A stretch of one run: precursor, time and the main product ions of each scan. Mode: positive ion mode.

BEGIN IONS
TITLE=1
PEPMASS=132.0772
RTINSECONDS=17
86.098 58
90.057 14
132.077 100
END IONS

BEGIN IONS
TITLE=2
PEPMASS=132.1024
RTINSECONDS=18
86.098 100
132.102 95
END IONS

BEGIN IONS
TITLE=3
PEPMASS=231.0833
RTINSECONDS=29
100.076 5
112.000 5
116.982 4
127.053 5
131.006 4
132.105 16
143.004 6
161.969 8
185.974 5
188.037 4
190.980 9
196.059 7
202.006 8
207.985 4
215.102 5
231.082 100
END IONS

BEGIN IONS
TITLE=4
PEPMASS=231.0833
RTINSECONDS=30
86.104 11
88.041 9
101.105 6
115.043 6
116.073 7
126.090 8
132.101 40
144.068 6
153.036 8
158.032 6
164.984 9
175.103 6
175.980 7
177.166 9
185.048 9
186.058 11
218.051 9
231.082 100
END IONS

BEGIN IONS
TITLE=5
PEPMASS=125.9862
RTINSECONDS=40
84.962 100
102.948 5
120.982 6
END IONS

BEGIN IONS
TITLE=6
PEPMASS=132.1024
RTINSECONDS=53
77.014 12
84.962 7
86.098 100
93.022 8
108.094 10
113.061 8
132.100 60
END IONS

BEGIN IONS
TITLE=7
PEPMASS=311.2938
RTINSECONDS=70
83.089 23
95.089 26
107.088 26
109.102 23
120.080 25
123.114 21
129.093 22
135.115 25
149.134 38
179.187 23
202.088 23
219.214 28
245.223 23
247.237 50
248.246 27
264.229 24
265.249 100
311.293 60
END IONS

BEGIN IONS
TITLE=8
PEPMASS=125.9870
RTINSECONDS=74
84.962 100
102.971 11
END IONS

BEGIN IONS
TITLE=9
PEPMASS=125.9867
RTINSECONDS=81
84.962 100
99.005 6
102.969 14
120.974 7
125.985 8
END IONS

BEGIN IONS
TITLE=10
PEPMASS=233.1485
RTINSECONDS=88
84.045 8
106.056 9
111.085 9
131.974 7
132.099 10
144.963 7
158.092 18
162.971 10
177.997 7
183.125 10
187.148 12
192.943 7
204.946 11
207.054 8
208.989 10
215.130 10
215.180 15
233.148 100
END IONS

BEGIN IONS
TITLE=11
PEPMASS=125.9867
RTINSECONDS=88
82.069 8
84.961 100
102.975 12
109.042 10
120.059 6
END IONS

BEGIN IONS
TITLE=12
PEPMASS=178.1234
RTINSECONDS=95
84.962 6
86.100 3
119.049 14
132.101 6
160.004 4
167.025 6
178.123 100
END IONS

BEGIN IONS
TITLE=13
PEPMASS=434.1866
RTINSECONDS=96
85.033 3
110.072 4
147.097 4
159.056 4
161.055 3
169.097 12
201.066 9
212.067 3
244.089 3
272.106 5
272.133 3
287.158 3
306.136 5
323.155 12
374.157 4
392.181 4
432.228 3
434.187 100
END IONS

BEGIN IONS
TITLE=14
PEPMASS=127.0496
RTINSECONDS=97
84.045 6
84.963 12
90.944 2
102.971 4
110.022 8
127.048 100
END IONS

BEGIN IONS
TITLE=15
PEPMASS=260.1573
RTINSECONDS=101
86.098 22
102.055 19
106.066 11
128.110 12
132.108 16
143.121 76
144.124 12
166.978 12
171.114 46
185.128 18
197.133 28
214.146 22
218.153 12
219.073 12
241.101 13
242.140 30
243.134 100
260.155 30
END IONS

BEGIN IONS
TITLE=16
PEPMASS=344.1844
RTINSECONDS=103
110.073 51
116.072 76
118.085 68
181.101 70
209.091 100
213.159 44
215.138 75
216.098 92
228.131 84
230.112 42
244.126 64
325.176 59
326.173 65
327.171 54
329.179 60
342.123 79
342.154 83
342.198 64
END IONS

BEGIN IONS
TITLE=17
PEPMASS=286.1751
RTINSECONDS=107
86.099 48
116.072 47
126.092 22
129.104 34
141.109 30
142.091 39
143.118 29
171.108 23
173.083 18
184.113 18
192.020 18
199.146 21
255.028 20
265.106 17
266.131 33
266.793 19
267.134 22
286.173 100
END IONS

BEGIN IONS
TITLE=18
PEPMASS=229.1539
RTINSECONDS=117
84.082 6
86.097 45
116.071 74
117.074 3
147.115 4
185.165 3
210.082 4
212.092 4
220.133 3
229.152 100
END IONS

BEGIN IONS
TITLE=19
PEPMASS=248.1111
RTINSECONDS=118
86.097 18
129.102 11
136.072 26
144.083 12
155.065 11
159.033 12
172.120 11
185.073 11
186.083 17
200.115 14
202.067 12
230.117 16
231.078 11
231.117 22
231.153 12
232.093 30
241.114 13
248.113 100
END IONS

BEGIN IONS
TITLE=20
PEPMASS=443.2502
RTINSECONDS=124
87.057 17
116.073 23
120.082 13
169.136 17
171.115 26
199.143 31
200.146 15
213.120 29
215.137 24
227.105 41
229.148 20
230.112 21
282.184 24
360.147 18
409.178 13
441.231 35
441.269 18
443.246 100
END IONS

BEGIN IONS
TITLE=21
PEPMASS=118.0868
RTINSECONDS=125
117.074 20
117.113 8
118.087 100
118.123 10
END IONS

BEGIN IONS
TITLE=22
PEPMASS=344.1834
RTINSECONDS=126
86.098 20
116.068 12
118.086 14
120.086 13
178.070 14
197.130 14
200.131 12
213.082 21
228.132 22
229.121 17
229.155 46
256.140 12
264.801 14
309.140 25
326.172 30
327.164 14
333.677 12
344.181 100
END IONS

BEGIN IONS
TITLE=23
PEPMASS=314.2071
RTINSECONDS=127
86.099 16
115.089 4
116.071 5
126.057 5
136.075 15
147.110 5
157.097 9
169.135 16
185.091 7
197.127 12
214.097 6
215.139 72
216.141 17
229.152 9
232.138 5
312.178 8
312.667 7
314.205 100
END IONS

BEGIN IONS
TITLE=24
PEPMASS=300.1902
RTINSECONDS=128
86.082 18
86.097 58
116.073 38
120.058 17
121.083 16
129.103 35
130.085 26
169.095 26
174.924 16
188.987 17
206.092 16
208.063 19
229.153 100
230.156 21
239.247 20
252.107 17
290.172 16
298.175 16
END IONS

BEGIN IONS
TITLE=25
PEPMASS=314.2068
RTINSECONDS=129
84.083 24
86.099 30
116.072 11
157.099 18
173.122 10
175.118 12
186.122 9
197.129 11
201.121 12
215.139 92
216.141 9
227.142 16
229.152 22
271.187 13
286.194 9
299.177 9
303.674 10
314.205 100
END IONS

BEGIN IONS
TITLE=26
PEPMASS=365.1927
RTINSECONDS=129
110.073 38
120.082 26
128.110 26
166.122 32
183.112 30
203.140 53
223.109 40
229.153 35
245.146 100
258.137 25
307.148 24
309.180 78
339.225 34
345.198 28
348.198 25
363.175 34
363.208 49
365.190 65
END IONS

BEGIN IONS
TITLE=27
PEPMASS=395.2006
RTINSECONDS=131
86.097 23
104.057 17
116.072 16
120.082 19
128.107 45
230.141 15
233.152 40
245.108 15
247.146 13
275.159 100
289.106 13
309.181 26
340.187 16
357.200 25
375.204 16
385.704 17
393.172 27
395.201 83
END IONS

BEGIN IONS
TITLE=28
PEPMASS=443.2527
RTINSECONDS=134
102.054 38
181.134 27
199.142 22
213.088 30
214.132 31
229.158 54
230.157 36
231.103 48
233.117 23
255.144 26
289.153 21
314.188 27
328.178 39
419.695 23
426.237 31
436.221 26
441.239 39
443.257 100
END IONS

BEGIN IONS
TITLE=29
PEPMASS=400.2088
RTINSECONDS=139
86.096 57
125.072 20
126.126 22
157.068 25
173.091 21
187.110 32
189.125 25
200.134 26
215.133 26
217.121 24
229.098 21
229.152 23
315.141 22
380.190 25
398.183 26
398.221 22
398.677 24
400.204 100
END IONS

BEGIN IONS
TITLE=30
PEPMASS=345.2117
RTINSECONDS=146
76.917 23
86.098 61
110.073 33
142.083 23
183.114 23
186.124 100
187.105 52
200.138 74
201.120 25
214.122 89
215.122 39
228.134 29
229.118 41
233.111 25
328.188 35
334.147 25
334.677 26
345.216 72
END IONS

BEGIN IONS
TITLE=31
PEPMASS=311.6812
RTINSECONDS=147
84.084 10
120.082 100
121.083 9
129.105 9
131.082 13
132.083 15
147.111 20
159.075 38
173.130 17
175.117 10
177.099 12
193.124 8
249.045 8
275.150 8
276.831 8
302.683 31
310.163 11
311.681 27
END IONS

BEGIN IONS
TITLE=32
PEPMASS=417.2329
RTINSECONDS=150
86.098 100
110.075 30
136.074 30
143.117 38
183.078 29
186.087 30
187.073 30
187.143 28
201.126 30
215.134 38
217.122 30
231.171 67
286.129 31
359.206 30
398.222 42
399.217 28
410.666 28
415.226 86
END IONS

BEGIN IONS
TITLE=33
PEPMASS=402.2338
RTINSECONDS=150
84.046 21
86.098 39
120.079 27
141.112 18
159.079 27
170.126 19
197.102 19
212.128 19
226.117 22
229.063 19
269.163 18
272.126 27
307.180 19
343.185 21
382.210 26
386.055 19
387.234 20
402.234 100
END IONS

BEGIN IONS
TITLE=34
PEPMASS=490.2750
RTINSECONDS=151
136.074 17
173.094 18
186.090 16
194.119 19
212.131 21
215.137 24
216.126 24
230.140 52
243.130 18
244.110 17
357.182 17
454.251 40
455.260 30
471.213 16
472.263 49
488.244 32
488.270 30
490.278 100
END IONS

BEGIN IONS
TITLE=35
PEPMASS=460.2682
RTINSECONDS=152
86.099 58
116.071 41
120.081 58
129.106 28
136.074 42
143.118 22
186.125 39
197.122 24
218.125 24
229.153 46
230.158 37
231.067 22
237.092 32
243.128 25
457.271 30
457.909 34
458.231 45
460.262 100
END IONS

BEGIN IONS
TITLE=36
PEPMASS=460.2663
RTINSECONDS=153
86.096 48
104.053 26
136.077 31
199.106 31
200.134 54
201.127 24
215.135 40
229.118 29
229.164 25
326.165 26
330.166 27
345.145 29
348.173 24
406.238 48
442.248 25
458.263 37
458.750 29
460.266 100
END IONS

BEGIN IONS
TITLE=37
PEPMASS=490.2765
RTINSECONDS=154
86.098 43
136.075 16
164.107 18
187.152 20
194.117 18
212.128 38
230.139 26
234.121 18
242.148 18
286.149 23
406.238 25
454.252 43
455.255 27
472.270 47
487.275 39
488.210 18
488.270 38
490.273 100
END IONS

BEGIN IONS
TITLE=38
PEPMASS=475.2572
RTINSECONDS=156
86.097 17
116.070 17
136.077 26
169.137 17
197.132 36
200.137 12
215.139 40
229.117 24
251.100 14
261.145 14
279.138 15
359.177 16
434.728 12
447.199 14
465.254 13
472.737 18
473.270 16
475.257 100
END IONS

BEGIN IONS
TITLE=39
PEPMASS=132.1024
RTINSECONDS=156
86.097 86
97.015 8
108.054 7
113.965 6
117.014 8
122.021 6
132.102 100
END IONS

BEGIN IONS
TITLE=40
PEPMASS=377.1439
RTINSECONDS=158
84.046 16
86.098 32
116.071 18
120.082 19
129.102 13
136.074 14
172.085 12
214.119 30
216.084 11
243.086 45
244.092 18
247.068 14
263.140 15
323.196 15
360.156 13
361.181 11
375.173 17
377.142 100
END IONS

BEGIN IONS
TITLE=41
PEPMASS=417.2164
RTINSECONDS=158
86.099 50
116.070 30
129.103 24
132.104 20
136.077 26
157.098 32
173.129 43
189.126 23
201.118 27
215.136 51
217.124 21
229.155 49
243.138 25
270.143 41
411.230 26
415.186 25
415.249 45
417.212 100
END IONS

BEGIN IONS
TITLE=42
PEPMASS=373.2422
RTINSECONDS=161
86.099 100
116.071 19
120.082 21
129.100 25
132.101 62
136.079 23
147.112 27
169.095 23
183.149 19
215.140 52
230.145 26
243.133 26
271.177 28
284.199 22
355.230 19
371.193 32
371.232 25
371.657 23
END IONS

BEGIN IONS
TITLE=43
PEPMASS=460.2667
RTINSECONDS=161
86.098 100
120.083 42
136.079 40
157.133 29
173.131 27
182.077 24
185.127 38
196.085 21
199.108 22
201.117 36
215.136 42
217.116 22
227.100 25
231.167 24
344.177 34
433.244 22
454.276 22
460.272 91
END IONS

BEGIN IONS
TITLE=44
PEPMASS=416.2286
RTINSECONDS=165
84.083 12
86.098 31
116.068 11
120.082 13
130.107 10
143.116 16
171.112 12
176.090 14
185.171 11
202.107 51
215.140 15
216.125 18
229.156 17
286.140 10
375.048 12
414.190 12
414.277 13
416.225 100
END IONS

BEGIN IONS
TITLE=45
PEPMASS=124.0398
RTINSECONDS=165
80.041 4
80.053 5
81.071 5
99.950 4
121.040 6
122.025 5
124.040 100
END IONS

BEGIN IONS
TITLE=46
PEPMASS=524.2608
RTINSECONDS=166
86.099 10
120.083 14
178.087 12
190.086 13
202.121 10
208.096 13
229.124 11
325.156 10
345.184 7
409.197 10
437.240 7
507.496 9
521.288 15
521.613 7
521.811 8
522.204 8
522.268 15
524.263 100
END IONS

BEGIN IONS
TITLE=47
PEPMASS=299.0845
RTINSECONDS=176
83.062 12
103.076 11
137.100 13
142.065 11
143.116 31
171.113 18
172.069 11
230.279 13
255.092 24
256.109 16
257.251 24
260.197 11
279.087 12
279.129 11
282.767 16
295.191 11
297.236 14
299.088 100
END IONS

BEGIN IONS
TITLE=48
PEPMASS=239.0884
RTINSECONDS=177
86.098 18
112.030 11
119.074 15
123.112 10
125.044 10
128.110 16
139.018 9
149.110 11
152.054 9
181.128 12
196.955 9
198.135 12
202.169 8
215.969 9
217.079 10
221.144 10
232.125 10
239.089 100
END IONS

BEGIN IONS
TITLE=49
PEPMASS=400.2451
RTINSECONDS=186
86.099 57
120.078 49
129.105 44
130.089 26
141.068 28
143.118 100
171.111 41
199.178 25
201.121 23
215.138 23
229.156 63
231.172 30
237.120 27
245.188 32
270.173 29
362.194 28
398.169 47
398.208 37
END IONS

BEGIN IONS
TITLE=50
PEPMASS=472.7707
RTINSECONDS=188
86.098 68
120.083 47
183.112 25
187.109 32
197.127 41
201.123 23
208.099 25
214.161 25
220.113 29
227.100 22
242.145 34
243.135 51
259.171 25
378.155 24
428.260 67
447.275 23
469.980 23
472.770 100
END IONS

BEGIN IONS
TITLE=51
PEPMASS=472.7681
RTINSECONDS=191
86.099 100
101.075 25
102.054 24
116.072 24
120.082 40
148.075 25
183.150 28
199.105 27
213.125 24
215.136 53
227.101 36
229.116 25
229.154 96
231.170 23
242.144 30
243.137 27
247.136 27
470.294 48
END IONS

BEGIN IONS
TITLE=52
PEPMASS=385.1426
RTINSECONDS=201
98.064 6
116.072 28
124.076 6
126.053 6
143.125 5
162.090 6
166.082 5
180.102 100
181.104 9
215.099 5
241.159 4
245.130 12
273.121 9
301.152 4
303.170 100
304.171 28
325.213 4
366.228 5
END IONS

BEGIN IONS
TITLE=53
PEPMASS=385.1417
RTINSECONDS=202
86.099 6
98.063 15
116.070 25
120.083 8
124.076 8
126.052 9
180.102 100
181.108 8
245.129 6
273.125 18
303.127 8
303.169 88
304.170 12
326.658 4
383.219 7
END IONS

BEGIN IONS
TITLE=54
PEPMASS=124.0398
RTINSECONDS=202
84.964 5
124.040 100
END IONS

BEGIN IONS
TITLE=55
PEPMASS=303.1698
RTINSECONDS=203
120.087 15
123.119 8
124.077 23
131.003 8
168.113 9
180.101 100
181.108 16
207.108 8
213.153 8
218.100 12
220.140 10
226.154 8
262.152 9
265.162 9
284.158 17
292.928 8
301.208 8
303.174 51
END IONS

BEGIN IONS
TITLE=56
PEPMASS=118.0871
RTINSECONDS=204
98.019 12
115.023 15
118.087 100
END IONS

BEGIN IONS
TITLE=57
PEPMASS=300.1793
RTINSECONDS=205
84.087 12
120.081 11
160.022 12
163.077 11
165.091 12
172.098 13
180.102 31
188.941 16
189.123 19
193.088 12
198.126 11
204.062 11
219.140 100
220.143 34
265.137 29
281.112 19
283.149 15
284.156 13
END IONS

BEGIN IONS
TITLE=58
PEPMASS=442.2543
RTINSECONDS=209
86.099 20
116.071 65
182.117 9
183.152 11
200.128 68
201.133 15
215.137 55
216.138 9
228.123 93
309.208 7
324.228 9
327.190 100
375.197 7
439.236 7
439.289 8
439.730 8
440.282 8
442.252 9
END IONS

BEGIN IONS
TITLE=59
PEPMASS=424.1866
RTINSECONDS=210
105.069 8
116.068 9
120.080 9
180.101 23
201.123 7
219.098 7
272.082 8
279.169 8
303.173 22
312.094 12
327.131 16
342.074 7
361.139 13
380.059 6
389.261 9
396.189 11
422.216 8
424.184 100
END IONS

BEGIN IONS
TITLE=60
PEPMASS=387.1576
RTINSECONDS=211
116.070 5
134.098 13
180.102 100
181.104 13
303.169 11
305.185 28
306.189 4
385.166 6
385.218 10
END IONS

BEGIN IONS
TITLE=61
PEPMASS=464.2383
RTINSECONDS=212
120.080 6
211.192 8
229.163 6
250.109 9
254.070 8
257.083 6
271.205 7
350.197 9
366.206 6
367.182 8
379.160 12
380.150 8
386.269 6
443.105 8
461.273 7
461.983 6
462.252 14
464.234 100
END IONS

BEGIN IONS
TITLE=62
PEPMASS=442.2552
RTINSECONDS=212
86.099 15
116.072 41
153.104 10
200.127 31
215.138 84
216.144 12
228.123 64
230.161 12
321.182 36
325.234 12
327.190 100
328.195 12
381.227 12
423.236 10
439.297 13
440.232 14
440.293 39
442.261 16
END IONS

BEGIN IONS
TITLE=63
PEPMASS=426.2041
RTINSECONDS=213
86.097 4
116.071 6
180.102 100
181.107 9
213.124 5
305.185 55
306.190 12
424.181 31
426.201 5
END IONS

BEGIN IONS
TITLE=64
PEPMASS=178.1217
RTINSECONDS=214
95.083 18
131.002 13
149.012 16
157.069 14
161.059 9
163.131 6
164.983 9
166.072 10
167.022 8
178.122 100
END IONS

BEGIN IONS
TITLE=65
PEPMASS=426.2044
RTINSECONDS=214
86.100 8
120.081 6
134.094 7
180.102 100
181.105 7
215.144 6
271.199 5
291.202 8
305.185 62
306.183 20
346.860 6
353.254 5
371.261 6
389.270 11
390.266 7
424.186 44
424.246 9
426.209 10
END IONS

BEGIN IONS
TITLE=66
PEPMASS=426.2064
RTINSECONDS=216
86.100 7
130.086 7
150.097 6
157.102 10
180.102 100
181.105 9
215.145 8
266.097 6
305.185 40
353.247 9
354.256 10
371.258 29
386.154 6
389.271 21
407.290 8
415.244 8
424.111 6
424.193 18
END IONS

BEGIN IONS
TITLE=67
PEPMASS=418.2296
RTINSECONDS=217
86.097 15
159.096 11
168.103 11
187.082 9
188.072 22
215.147 11
235.107 11
255.116 12
258.124 10
267.060 10
286.161 11
294.157 12
295.170 14
297.165 11
322.209 10
408.703 10
416.231 17
418.235 100
END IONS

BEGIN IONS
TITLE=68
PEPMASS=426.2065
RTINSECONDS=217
175.113 27
180.098 100
181.104 33
185.132 24
275.141 24
305.182 39
314.142 21
330.225 17
353.249 27
371.224 21
371.255 40
378.198 17
389.278 18
390.272 18
406.258 17
407.290 18
424.179 29
424.696 17
END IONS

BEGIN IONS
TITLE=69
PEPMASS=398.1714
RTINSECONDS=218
130.064 20
133.065 8
157.154 7
173.088 9
209.110 8
212.133 8
213.121 93
214.122 23
227.116 89
228.120 20
241.139 8
255.111 64
283.109 25
284.129 10
299.132 9
354.115 8
391.246 10
398.168 100
END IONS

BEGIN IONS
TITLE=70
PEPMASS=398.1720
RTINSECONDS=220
173.135 15
181.027 14
195.156 12
209.105 17
213.122 73
227.118 100
228.122 34
229.155 17
249.117 16
255.086 13
255.114 34
273.077 14
276.158 15
279.082 17
283.105 15
331.661 13
379.221 14
398.169 75
END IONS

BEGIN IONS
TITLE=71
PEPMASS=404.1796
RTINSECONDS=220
86.099 11
98.060 11
110.072 14
159.079 11
169.098 13
183.156 13
187.142 17
189.158 11
229.153 47
288.735 13
308.074 13
367.194 14
386.174 17
387.851 11
402.187 14
402.223 13
402.244 13
404.181 100
END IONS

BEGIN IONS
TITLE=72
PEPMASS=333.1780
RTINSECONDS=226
83.088 8
131.084 8
180.079 8
223.098 9
236.124 13
246.978 10
275.263 10
297.169 8
299.206 8
313.176 10
313.198 9
325.212 9
328.196 11
331.195 10
331.231 11
331.257 11
331.661 8
333.176 100
END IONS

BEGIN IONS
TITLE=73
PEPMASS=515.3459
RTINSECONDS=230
86.097 7
120.087 5
130.066 4
136.080 5
180.108 5
188.089 4
195.068 4
213.128 9
253.197 7
293.185 4
339.102 4
372.174 5
444.017 4
468.157 5
470.330 15
471.343 5
491.409 4
515.350 100
END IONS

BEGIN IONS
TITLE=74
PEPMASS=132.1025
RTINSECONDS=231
86.098 94
87.100 4
90.925 6
112.030 6
132.102 100
END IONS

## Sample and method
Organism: Mus musculus
Acquired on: maXis
Genotype: Iga knockout
Time: 11 months
Health: Colon, NASH, obese, no IgA
Material: feces
Extract: ethanol-water (9:1)
Antibiotics: none
Method: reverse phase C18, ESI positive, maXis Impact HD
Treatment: high-fat diet
Strain: C57Bl/6
Dataset: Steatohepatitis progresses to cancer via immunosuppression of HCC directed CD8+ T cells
